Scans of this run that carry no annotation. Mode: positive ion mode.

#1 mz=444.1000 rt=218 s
strong (>30%): 190.0317 205.0429 208.0426 275.0305 412.0779
medium (5-30%): 86.0965 112.0215 137.0055 155.9936 173.0712 222.0579 231.0586 242.0511 281.1145 336.0797 394.0683 426.0946 444.1001
weak (<5%): 86.0599 88.0393 102.0551 120.0443 121.0286 128.0163 132.0656 140.0695 143.0855 178.0320 225.1263 241.0421 243.0575 258.0685 360.0798 361.0873 367.0562 416.1521

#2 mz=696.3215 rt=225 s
strong (>30%): 598.3205 696.3206
medium (5-30%): 128.0527 172.0426 190.0318 325.0671 342.1785 370.1736 388.1838 455.2624 501.2676
weak (<5%): 86.0965 120.0809 138.0156 138.0526 143.0849 146.0267 188.0679 223.1057 241.1158 301.1520 302.1357 324.1680 358.1720 360.1909 369.1900 398.2029 437.2492 483.2551 485.2387 580.3082

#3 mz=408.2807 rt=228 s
strong (>30%): 390.2617
medium (5-30%): 112.0366 319.2225
weak (<5%): 120.0805 181.1015 224.0907 300.2275 301.2147 333.2044 337.2351 372.2529

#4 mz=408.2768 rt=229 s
strong (>30%): 390.2615 408.2723
medium (5-30%): 112.0369 319.2235
weak (<5%): 300.2291 318.2390 337.2351 372.2495

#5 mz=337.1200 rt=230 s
strong (>30%): 301.1405 337.1172
medium (5-30%): 243.0990 257.1147
weak (<5%): 283.1301

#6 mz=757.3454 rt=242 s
strong (>30%): 181.1011
medium (5-30%): 166.0777 179.0857 195.1169 223.1118 241.1228 277.1140
weak (<5%): 99.0435 106.9661 141.0696 155.0857 165.0700 167.0851 196.8800 205.1009 301.1148 301.1703 331.1768

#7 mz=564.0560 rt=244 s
strong (>30%): 121.0282 222.0220 323.0153 325.0312 444.0345
medium (5-30%): 146.0269 221.0379 240.0323 291.0431 307.0207
weak (<5%): 83.9433 120.9957 177.9993 183.1173 203.0260 243.1375 261.9336 271.0881 277.0312 348.0292 469.9962

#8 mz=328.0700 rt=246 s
strong (>30%): 128.0527 328.0659
medium (5-30%): 129.0562 130.0484 131.0522 146.0272 148.0229 172.0430 173.0454 174.0389 175.0422 190.0319 191.0350 193.0308
weak (<5%): 147.0302 149.0272 307.9754

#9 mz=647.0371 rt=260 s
strong (>30%): 222.0219 323.0149
medium (5-30%): 203.0266 277.0074 277.0305 323.1252 325.0302
weak (<5%): 84.9456 134.0843 221.0369 307.0206 332.2462 579.3268 647.0416

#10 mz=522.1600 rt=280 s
strong (>30%): 244.0035 301.1408 522.1545
medium (5-30%): 243.0989 299.1242
weak (<5%): 129.8450 157.1005 200.0146 246.0192 255.0992

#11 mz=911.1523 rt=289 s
strong (>30%): 228.0090
medium (5-30%): 230.0245 435.0447 467.0729
weak (<5%): 267.2054 283.9034 313.3880 601.6141 608.4069 781.4305

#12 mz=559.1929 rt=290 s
strong (>30%): 173.0709 277.0637 559.1927
medium (5-30%): 112.0214
weak (<5%): 105.0004 146.0599 158.0271 205.0426 225.0574 231.0579 244.0839

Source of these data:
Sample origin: Pseudomonas
Instrument: Q Exactive
Preparation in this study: Crude Pseudomonas extract fractionated by SPE (20-100%) and numbered chromatographic fractions; LC-MS/MS on a Q Exactive.
Fraction: 1
Study: Fractions Pseudomonas
Repository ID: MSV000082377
